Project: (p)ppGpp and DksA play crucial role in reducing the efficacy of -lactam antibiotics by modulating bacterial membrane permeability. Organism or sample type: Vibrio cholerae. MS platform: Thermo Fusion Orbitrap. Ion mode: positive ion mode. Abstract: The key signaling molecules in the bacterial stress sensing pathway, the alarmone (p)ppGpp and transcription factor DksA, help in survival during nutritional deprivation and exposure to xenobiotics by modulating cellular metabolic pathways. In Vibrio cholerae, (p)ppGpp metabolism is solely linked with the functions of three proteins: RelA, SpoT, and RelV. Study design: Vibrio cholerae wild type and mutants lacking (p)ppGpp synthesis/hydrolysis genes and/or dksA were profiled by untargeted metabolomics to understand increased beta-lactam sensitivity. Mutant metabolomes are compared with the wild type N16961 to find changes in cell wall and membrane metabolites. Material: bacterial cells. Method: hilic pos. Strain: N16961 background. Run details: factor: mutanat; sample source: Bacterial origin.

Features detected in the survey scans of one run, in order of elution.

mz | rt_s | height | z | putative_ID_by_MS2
603.4036 | 52 | 5.6e5 | 1 |
499.1530 | 52 | 3.1e5 | - |
591.4035 | 52 | 2.8e5 | - |
504.3241 | 54 | 3.4e6 | 1 |
492.3241 | 54 | 1.1e6 | 1 |
545.3506 | 54 | 9.5e5 | 1 |
678.5072 | 54 | 8.6e5 | 1 |
704.5226 | 54 | 5.4e5 | 1 | C38H75NO8P+
532.3550 | 54 | 4.2e5 | - |
525.2532 | 54 | 4.1e5 | 1 |
475.2973 | 54 | 3.3e5 | 1 | C28H44O4P+
533.3499 | 54 | 2.7e5 | - |
699.4363 | 54 | 2.3e5 | - |
440.2678 | 54 | 2.2e5 | - | Docusate, C20H38O7S [M+NH4]+
487.2974 | 54 | 2.1e5 | 1 |
417.1263 | 54 | 1.9e5 | - |
336.3109 | 54 | 1.8e5 | 1 |
461.1971 | 54 | 1.7e5 | - |
343.0743 | 54 | 1.6e5 | - |
416.2679 | 54 | 1.6e5 | - |
403.1108 | 54 | 1.4e5 | - |
488.3254 | 54 | 1.1e5 | - |
364.3422 | 54 | 8.5e4 | - |
676.4914 | 56 | 3.4e5 | 1 | C36H71NO8P+
460.2940 | 56 | 1.8e5 | - |
380.3372 | 56 | 1.0e5 | - |
738.5282 | 58 | 1.2e7 | 1 | PG 32:1, C38H73O10P [M+NH4]+
764.5439 | 58 | 6.5e6 | 1 | PG 34:2, C40H75O10P [M+NH4]+
575.5036 | 58 | 1.5e6 | 1 |
721.5019 | 58 | 1.1e6 | 1 | C38H73O10P [M+H]+
759.4573 | 58 | 7.9e5 | 1 |
785.4729 | 58 | 5.6e5 | 1 |
747.5169 | 58 | 4.7e5 | - | C40H76O10P+
792.5749 | 58 | 3.6e5 | 1 | PG 36:2, C42H79O10P [M+NH4]+
719.4860 | 58 | 2.9e5 | 1 |
577.5195 | 58 | 1.8e5 | 1 |
779.5567 | 58 | 1.4e5 | 1 |
549.4881 | 59 | 3.7e6 | 1 | C35H65O4+
736.5129 | 59 | 3.6e6 | 1 | PG 32:2, C38H71O10P [M+NH4]+
547.4723 | 59 | 9.2e5 | 1 |
711.4959 | 59 | 8.6e5 | - |
712.5125 | 59 | 8.2e5 | 1 |
710.4969 | 59 | 6.6e5 | - |
523.4722 | 59 | 3.6e5 | 1 | C33H63O4+
521.4566 | 59 | 2.2e5 | 1 |
757.4423 | 59 | 2.2e5 | 1 |
670.4679 | 61 | 5.4e6 | 1 | C40H64NO7+
698.4992 | 61 | 1.4e6 | 1 | C42H68NO7+
691.3970 | 61 | 8.4e5 | 1 |
531.2741 | 61 | 2.7e5 | - |
642.4366 | 61 | 2.5e5 | - | C38H60NO7+
653.4413 | 61 | 1.9e5 | - |
568.3876 | 61 | 1.5e5 | - |
733.4423 | 61 | 8.6e4 | 1 |
720.4318 | 61 | 8.3e4 | - |
523.2455 | 63 | 3.5e5 | - |
315.2530 | 63 | 3.0e5 | - | Dibutyl sebacate, C18H34O4 [M+H]+
540.5349 | 63 | 2.5e5 | 1 |
434.3124 | 65 | 1.7e6 | 1 | C23H40N5O3+
502.3161 | 65 | 7.5e5 | 1 | C29H44NO6+
398.2413 | 65 | 4.9e5 | 1 |
512.5036 | 65 | 4.8e5 | 1 |
392.2549 | 65 | 4.1e5 | - |
409.2810 | 65 | 3.1e5 | - |
759.1832 | 65 | 1.8e5 | - |
484.4726 | 65 | 1.8e5 | - |
427.2467 | 65 | 1.8e5 | - |
393.3825 | 65 | 1.6e5 | - |
662.4756 | 65 | 1.6e5 | 1 |
664.4914 | 65 | 1.2e5 | 1 |
456.4417 | 65 | 1.1e5 | - |
690.5069 | 65 | 1.1e5 | 1 |
809.5646 | 65 | 1.0e5 | - |
407.3016 | 65 | 9.2e4 | - |
408.3678 | 65 | 8.2e4 | - |
393.2862 | 66 | 1.2e8 | 1 |
376.2598 | 66 | 2.2e7 | 1 | C21H34N3O3+
453.1675 | 66 | 2.0e7 | 1 |
768.5379 | 66 | 1.3e7 | 1 |
414.2156 | 66 | 6.2e6 | - |
789.4671 | 66 | 3.0e6 | 1 |
751.5115 | 66 | 1.2e6 | 1 |
437.1934 | 66 | 8.1e5 | - |
421.3172 | 66 | 5.7e5 | 1 |
773.4937 | 66 | 3.0e5 | - |
449.3489 | 66 | 2.1e5 | 1 |
482.4048 | 66 | 2.0e5 | - |
540.4467 | 66 | 1.9e5 | - |
851.3977 | 66 | 1.6e5 | - |
526.4316 | 66 | 1.6e5 | - |
584.4735 | 66 | 1.5e5 | - |
424.3642 | 66 | 1.4e5 | - |
438.3794 | 66 | 1.4e5 | - |
496.4207 | 66 | 1.4e5 | - |
446.2534 | 66 | 1.4e5 | - |
468.3903 | 66 | 1.3e5 | - |
452.3941 | 66 | 1.3e5 | 1 |
372.3475 | 66 | 1.2e5 | - |
300.2897 | 66 | 9.2e4 | - |
477.3429 | 66 | 8.8e4 | - |
415.3152 | 66 | 8.0e4 | - |
432.2382 | 68 | 1.2e8 | 1 |
415.2119 | 68 | 7.4e7 | 1 |
846.4421 | 68 | 1.8e7 | 1 |
867.3710 | 68 | 5.8e6 | 1 |
119.0856 | 68 | 2.2e6 | 1 |
281.1384 | 68 | 1.8e6 | 1 | C15H21O5+
828.4194 | 68 | 1.2e6 | 1 |
397.2009 | 68 | 9.6e5 | 1 | C24H29O5+
295.1177 | 68 | 8.6e5 | 1 | C15H19O6+
135.0805 | 68 | 6.4e5 | 1 | C9H11O+
344.3160 | 68 | 1.8e5 | - |
570.4576 | 68 | 1.4e5 | - |
512.4155 | 68 | 1.4e5 | 1 |
516.2954 | 68 | 1.3e5 | - |
614.4836 | 68 | 1.2e5 | - |
556.4421 | 68 | 1.2e5 | - |
107.0856 | 68 | 1.1e5 | - |
434.6346 | 68 | 1.0e5 | - |
429.8616 | 68 | 9.0e4 | - |
494.2532 | 68 | 8.7e4 | - |
277.1072 | 68 | 8.7e4 | - |
517.2795 | 68 | 8.1e4 | - |
658.5099 | 68 | 7.9e4 | - |
133.0648 | 68 | 7.9e4 | - |
105.8984 | 68 | 7.7e4 | - |
279.1227 | 68 | 7.7e4 | - |
272.2584 | 70 | 3.3e5 | - | C16H34NO2+
279.0934 | 70 | 1.9e5 | 1 |
488.3009 | 70 | 1.8e5 | 1 |
422.3483 | 70 | 1.5e5 | - |
316.2847 | 70 | 1.4e5 | - |
730.2299 | 70 | 8.7e4 | - |
473.2647 | 72 | 6.2e6 | 1 |
460.2693 | 72 | 1.8e6 | 1 | C26H38NO6+
511.3029 | 72 | 6.5e5 | 1 |
493.2923 | 72 | 5.6e5 | 1 |
311.2581 | 72 | 2.4e5 | 1 | C19H35O3+
475.2818 | 72 | 2.0e5 | - |
506.2747 | 72 | 1.8e5 | - |
549.2587 | 72 | 1.7e5 | - |
244.2271 | 72 | 1.3e5 | - |
448.2331 | 72 | 1.3e5 | - |
339.2895 | 72 | 1.2e5 | - |
527.2042 | 72 | 1.0e5 | - |
526.3613 | 72 | 9.4e4 | 2 |
238.0993 | 72 | 8.6e4 | - |
485.2874 | 73 | 2.2e6 | 1 | C22H46O9P+
467.2769 | 73 | 1.6e6 | 1 |
449.2663 | 73 | 5.2e5 | 1 |
523.2431 | 73 | 5.1e5 | 1 |
384.7722 | 73 | 4.6e5 | 2 |
483.2716 | 73 | 4.1e5 | - | C22H43O9P [M+H]+
313.2737 | 73 | 3.1e5 | 1 | C19H37O3+
465.2612 | 73 | 2.7e5 | 1 |
521.2276 | 73 | 1.2e5 | - |
561.1990 | 73 | 1.2e5 | - |
469.1624 | 73 | 1.0e5 | - |
447.2506 | 73 | 9.3e4 | - |
845.5285 | 75 | 1.9e5 | - |
501.3533 | 75 | 1.6e5 | - |
112.8958 | 75 | 9.4e4 | - |
316.2119 | 77 | 7.0e5 | 1 | C16H30NO5+
744.5537 | 77 | 3.3e5 | 1 |
529.3846 | 77 | 1.5e5 | - |
748.5123 | 77 | 8.3e4 | 1 |
499.3378 | 77 | 7.6e4 | - |
690.5068 | 79 | 8.2e6 | 1 |
716.5225 | 79 | 5.1e6 | 1 | PE 34:2, C39H74NO8P [M+H]+
688.4913 | 79 | 4.9e6 | 1 |
728.4627 | 79 | 3.9e5 | 1 |
726.4468 | 79 | 2.5e5 | 1 |
730.5379 | 79 | 2.0e5 | 1 | PE 35:2, C40H76NO8P [M+H]+
290.2690 | 81 | 3.1e6 | 1 | C16H36NO3+
662.4755 | 81 | 1.1e6 | 1 |
485.3585 | 81 | 1.0e6 | 1 |
243.1830 | 81 | 8.1e5 | 2 |
664.4922 | 81 | 3.1e5 | 1 |
660.4598 | 81 | 2.4e5 | - | PE 30:2, C35H66NO8P [M+H]+
344.3160 | 81 | 1.2e5 | - |
704.4864 | 81 | 9.3e4 | - |
634.4440 | 81 | 8.5e4 | - |
706.5022 | 81 | 8.1e4 | 1 |
585.3747 | 81 | 7.9e4 | - |
274.2742 | 82 | 2.5e7 | 1 |
454.2930 | 82 | 1.7e7 | 1 | LPE 16:0, C21H44NO7P [M+H]+
480.3087 | 82 | 1.1e7 | 1 | LPE 18:1, C23H46NO7P [M+H]+
302.3055 | 82 | 1.0e7 | 1 |
452.2775 | 82 | 9.3e6 | 1 | LPE 16:1, C21H42NO7P [M+H]+
318.3004 | 82 | 4.0e6 | 1 |
330.3368 | 82 | 3.6e6 | 1 | C20H44NO2+
346.3317 | 82 | 1.6e6 | 1 |
426.2615 | 82 | 1.3e6 | 1 |
356.3523 | 82 | 9.7e5 | 1 |
374.3629 | 82 | 9.6e5 | 1 |
492.2486 | 82 | 8.2e5 | 1 |
343.2956 | 82 | 6.3e5 | - | Lauramidopropyl betaine, C19H38N2O3 [M+H]+
364.2611 | 82 | 4.9e5 | 1 |
518.2643 | 82 | 4.8e5 | 1 | C23H46KNO7P+
490.2330 | 82 | 4.4e5 | 1 |
